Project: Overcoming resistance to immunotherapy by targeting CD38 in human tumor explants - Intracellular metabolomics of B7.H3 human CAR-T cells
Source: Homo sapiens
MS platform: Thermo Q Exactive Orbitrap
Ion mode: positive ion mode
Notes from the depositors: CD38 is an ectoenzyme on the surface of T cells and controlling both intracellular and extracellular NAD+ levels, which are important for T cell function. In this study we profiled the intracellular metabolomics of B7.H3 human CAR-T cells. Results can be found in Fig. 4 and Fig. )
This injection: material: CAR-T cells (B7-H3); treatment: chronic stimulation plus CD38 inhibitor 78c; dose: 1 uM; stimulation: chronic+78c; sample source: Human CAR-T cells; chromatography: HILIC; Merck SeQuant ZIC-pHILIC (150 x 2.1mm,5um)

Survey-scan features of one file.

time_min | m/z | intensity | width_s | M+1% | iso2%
8.11 | 525.148 | 2.4e5 | 10 | - | -
8.13 | 233.114 | 1.4e6 | 16 | 9 | -
8.13 | 148.097 | 6.9e5 | 15 | - | -
8.13 | 376.136 | 6.5e5 | 29 | 19 | -
8.13 | 248.124 | 5.4e5 | 29 | - | -
8.13 | 276.119 | 5.3e5 | 14 | - | -
8.13 | 192.087 | 5.2e5 | 13 | - | -
8.13 | 164.067 | 3.4e5 | 101 | - | -
8.13 | 290.099 | 2.7e5 | 10 | - | -
8.19 | 261.109 | 2.0e6 | 14 | 10 | -
8.19 | 173.092 | 1.1e6 | 14 | - | -
8.19 | 159.077 | 8.4e5 | 16 | - | -
8.19 | 123.041 | 6.4e5 | 105 | - | -
8.19 | 328.106 | 5.7e5 | 10 | - | -
8.19 | 276.066 | 3.3e5 | 8 | - | -
8.19 | 950.823 | 2.9e5 | 9 | - | -
8.19 | 202.083 | 2.8e5 | 16 | - | -
8.19 | 186.088 | 2.2e5 | 27 | - | -
8.20 | 245.077 | 1.2e6 | 21 | 12 | -
8.20 | 314.085 | 3.2e5 | 15 | - | -
8.22 | 279.119 | 2.1e6 | 12 | 11 | -
8.22 | 168.049 | 9.1e5 | 14 | - | -
8.24 | 149.027 | 2.2e6 | 12 | 7 | -
8.24 | 194.049 | 5.0e5 | 12 | - | -
8.24 | 188.036 | 3.6e5 | 10 | - | -
8.24 | 77.028 | 2.9e5 | 12 | - | -
8.24 | 244.129 | 2.9e5 | 16 | - | -
8.24 | 419.165 | 2.7e5 | 13 | - | -
8.24 | 261.145 | 2.2e5 | 14 | - | -
8.26 | 174.063 | 1.3e6 | 12 | - | -
8.26 | 167.057 | 1.1e6 | 12 | 15 | -
8.26 | 173.067 | 2.4e5 | 12 | - | -
8.26 | 107.066 | 2.3e5 | 10 | - | -
8.26 | 171.070 | 2.2e5 | 10 | - | -
8.28 | 171.064 | 1.3e6 | 12 | - | -
8.28 | 158.056 | 5.3e5 | 14 | - | -
8.28 | 158.093 | 3.8e5 | 19 | - | -
8.28 | 117.066 | 2.8e5 | 21 | - | -
8.30 | 247.129 | 1.0e6 | 13 | - | -
8.30 | 286.104 | 9.0e5 | 21 | 13 | -
8.30 | 271.093 | 6.3e5 | 17 | - | -
8.30 | 269.077 | 5.8e5 | 19 | - | -
8.30 | 318.080 | 2.9e5 | 20 | - | -
8.32 | 197.093 | 2.6e5 | 21 | - | -
8.34 | 225.049 | 1.9e6 | 9 | 7 | -
8.36 | 204.087 | 1.0e6 | 12 | - | -
8.36 | 169.061 | 1.0e6 | 13 | - | -
8.36 | 229.130 | 7.8e5 | 20 | - | -
8.36 | 139.051 | 5.5e5 | 15 | - | -
8.36 | 307.040 | 4.4e5 | 8 | - | -
8.36 | 227.103 | 3.7e5 | 60 | - | -
8.36 | 179.082 | 3.3e5 | 23 | - | -
8.36 | 306.015 | 3.1e5 | 6 | - | -
8.38 | 235.093 | 1.2e6 | 14 | - | -
8.38 | 227.067 | 6.7e5 | 13 | - | -
8.38 | 151.051 | 3.3e5 | 14 | - | -
8.38 | 121.040 | 3.3e5 | 13 | - | -
8.38 | 376.086 | 3.3e5 | 26 | - | -
8.38 | 163.072 | 3.2e5 | 17 | - | -
8.38 | 186.076 | 2.9e5 | 22 | - | -
8.40 | 296.098 | 1.5e6 | 15 | - | -
8.40 | 209.004 | 7.4e5 | 22 | - | -
8.40 | 248.096 | 6.8e5 | 14 | - | -
8.40 | 321.093 | 6.8e5 | 31 | - | -
8.40 | 177.088 | 3.5e5 | 13 | - | -
8.40 | 255.102 | 3.5e5 | 9 | - | -
8.40 | 212.085 | 2.9e5 | 63 | - | -
8.40 | 251.096 | 2.7e5 | 20 | - | -
8.40 | 216.051 | 2.7e5 | 15 | - | -
8.40 | 381.077 | 2.2e5 | 20 | - | -
8.42 | 178.071 | 1.7e6 | 10 | - | -
8.42 | 269.040 | 1.1e6 | 8 | - | -
8.42 | 358.125 | 6.8e5 | 38 | - | -
8.42 | 303.083 | 5.6e5 | 13 | 29 | -
8.42 | 305.098 | 5.0e5 | 13 | - | -
8.42 | 206.103 | 4.9e5 | 13 | - | -
8.42 | 196.061 | 4.3e5 | 15 | - | -
8.42 | 160.061 | 3.9e5 | 15 | - | -
8.42 | 291.119 | 3.2e5 | 49 | - | -
8.42 | 354.104 | 3.1e5 | 28 | - | -
8.42 | 173.021 | 2.4e5 | 8 | - | -
8.42 | 287.088 | 2.4e5 | 21 | - | -
8.42 | 403.099 | 2.2e5 | 32 | - | -
8.42 | 98.984 | 2.1e5 | 9 | - | -
8.44 | 211.019 | 6.3e5 | 8 | - | -
8.44 | 430.110 | 3.7e5 | 22 | - | -
8.44 | 229.119 | 3.2e5 | 49 | - | -
8.44 | 115.076 | 3.2e5 | 56 | - | -
8.44 | 284.982 | 2.8e5 | 10 | - | -
8.44 | 356.109 | 2.1e5 | 13 | - | -
8.46 | 127.050 | 6.9e5 | 12 | - | -
8.46 | 357.141 | 5.2e5 | 14 | - | -
8.46 | 181.009 | 4.9e5 | 8 | - | -
8.46 | 181.061 | 4.6e5 | 10 | - | -
8.46 | 90.055 | 4.5e5 | 20 | - | -
8.46 | 244.093 | 4.5e5 | 13 | - | -
8.46 | 262.092 | 3.1e5 | 16 | - | -
8.46 | 349.125 | 2.7e5 | 12 | - | -
8.46 | 241.082 | 2.1e5 | 18 | - | -
8.47 | 259.093 | 1.3e6 | 13 | 16 | -
8.47 | 403.147 | 1.1e6 | 10 | 21 | -
8.47 | 199.072 | 9.4e5 | 10 | - | -
8.47 | 303.050 | 9.0e5 | 8 | - | -
8.47 | 129.066 | 7.0e5 | 16 | - | -
8.47 | 150.067 | 5.7e5 | 9 | - | -
8.47 | 333.060 | 4.1e5 | 8 | - | -
8.47 | 313.176 | 3.5e5 | 16 | - | -
8.47 | 302.054 | 3.5e5 | 6 | - | -
8.47 | 228.098 | 3.2e5 | 17 | - | -
8.47 | 495.140 | 2.7e5 | 13 | - | -
8.47 | 153.103 | 2.5e5 | 12 | - | -
8.47 | 404.131 | 2.3e5 | 12 | - | -
8.47 | 183.099 | 2.2e5 | 9 | - | -
8.49 | 194.103 | 1.9e6 | 28 | 10 | -
8.49 | 333.093 | 1.5e6 | 10 | 18 | -
8.49 | 190.071 | 7.8e5 | 12 | - | -
8.49 | 248.077 | 7.3e5 | 16 | - | -
8.49 | 328.105 | 7.1e5 | 8 | - | -
8.49 | 297.098 | 6.9e5 | 7 | - | -
8.49 | 226.071 | 5.6e5 | 9 | - | -
8.49 | 410.084 | 4.7e5 | 8 | - | -
8.49 | 290.099 | 4.1e5 | 10 | - | -
8.49 | 125.035 | 4.0e5 | 7 | - | -
8.49 | 208.082 | 3.9e5 | 9 | - | -
8.49 | 319.024 | 3.8e5 | 6 | - | -
8.49 | 260.077 | 3.7e5 | 27 | - | -
8.49 | 407.024 | 3.4e5 | 8 | - | -
8.49 | 195.062 | 3.1e5 | 13 | - | -
8.49 | 166.061 | 3.1e5 | 8 | - | -
8.49 | 315.082 | 3.0e5 | 12 | - | -
8.49 | 243.098 | 3.0e5 | 14 | - | -
8.49 | 388.106 | 2.9e5 | 6 | - | -
8.49 | 273.072 | 2.9e5 | 13 | - | -
8.49 | 386.120 | 2.8e5 | 16 | - | -
8.49 | 346.088 | 2.6e5 | 10 | - | -
8.49 | 421.126 | 2.5e5 | 7 | - | -
8.49 | 327.109 | 2.5e5 | 7 | - | -
8.49 | 331.114 | 2.4e5 | 10 | - | -
8.49 | 216.087 | 2.2e5 | 12 | - | -
8.51 | 326.089 | 1.6e6 | 8 | - | -
8.51 | 191.067 | 1.1e6 | 18 | - | -
8.51 | 247.140 | 1.1e6 | 12 | - | -
8.51 | 282.119 | 9.5e5 | 8 | - | -
8.51 | 220.082 | 8.7e5 | 15 | - | -
8.51 | 202.072 | 8.2e5 | 14 | - | -
8.51 | 322.077 | 7.1e5 | 21 | - | -
8.51 | 295.114 | 5.6e5 | 46 | - | -
8.51 | 338.342 | 5.5e5 | 13 | - | -
8.51 | 261.072 | 5.2e5 | 10 | - | -
8.51 | 331.045 | 5.2e5 | 8 | - | -
8.51 | 276.072 | 5.0e5 | 17 | - | -
8.51 | 218.066 | 5.0e5 | 16 | - | -
8.51 | 293.098 | 4.9e5 | 16 | - | -
8.51 | 258.061 | 4.6e5 | 14 | - | -
8.51 | 213.095 | 4.6e5 | 10 | - | -
8.51 | 112.040 | 4.6e5 | 13 | - | -
8.51 | 164.056 | 4.4e5 | 17 | - | -
8.51 | 328.078 | 4.1e5 | 10 | - | -
8.51 | 325.093 | 3.9e5 | 9 | - | -
8.51 | 307.066 | 3.9e5 | 18 | - | -
8.51 | 188.056 | 3.8e5 | 9 | - | -
8.51 | 276.196 | 3.6e5 | 48 | - | -
8.51 | 118.050 | 3.3e5 | 13 | - | -
8.51 | 231.050 | 3.2e5 | 12 | - | -
8.51 | 245.066 | 3.0e5 | 14 | - | -
8.51 | 292.114 | 2.6e5 | 15 | - | -
8.51 | 383.218 | 2.3e5 | 14 | - | -
8.51 | 329.061 | 2.3e5 | 7 | - | -
8.51 | 225.072 | 2.3e5 | 13 | - | -
8.51 | 134.081 | 2.3e5 | 12 | - | -
8.51 | 171.040 | 2.3e5 | 10 | - | -
8.51 | 262.129 | 2.2e5 | 6 | - | -
8.53 | 166.071 | 1.5e6 | 20 | - | -
8.53 | 148.061 | 1.3e6 | 22 | - | -
8.53 | 172.061 | 1.2e6 | 10 | - | -
8.53 | 215.067 | 9.9e5 | 10 | - | -
8.53 | 263.000 | 9.1e5 | 8 | - | -
8.53 | 402.068 | 7.1e5 | 7 | - | -
8.53 | 246.109 | 6.1e5 | 13 | - | -
8.53 | 232.043 | 5.7e5 | 21 | - | -
8.53 | 264.108 | 5.4e5 | 9 | - | -
8.53 | 147.077 | 5.4e5 | 21 | - | -
8.53 | 214.033 | 4.8e5 | 58 | - | -
8.53 | 302.099 | 4.1e5 | 14 | - | -
8.53 | 401.072 | 3.8e5 | 7 | - | -
8.53 | 130.050 | 3.7e5 | 63 | - | -
8.53 | 142.050 | 3.5e5 | 35 | - | -
8.53 | 162.040 | 3.2e5 | 13 | - | -
8.53 | 289.055 | 2.9e5 | 20 | - | -
8.53 | 266.087 | 2.9e5 | 16 | - | -
8.53 | 84.045 | 2.8e5 | 18 | - | -
8.53 | 285.072 | 2.6e5 | 13 | - | -
8.53 | 261.061 | 2.6e5 | 15 | - | -
8.53 | 189.037 | 2.5e5 | 7 | - | -
8.53 | 160.024 | 2.4e5 | 14 | - | -
8.53 | 262.004 | 2.4e5 | 8 | - | -
8.53 | 235.030 | 2.3e5 | 9 | - | -
8.53 | 429.067 | 2.3e5 | 5 | - | -
8.53 | 242.066 | 2.3e5 | 17 | - | -
8.53 | 278.974 | 2.2e5 | 5 | - | -
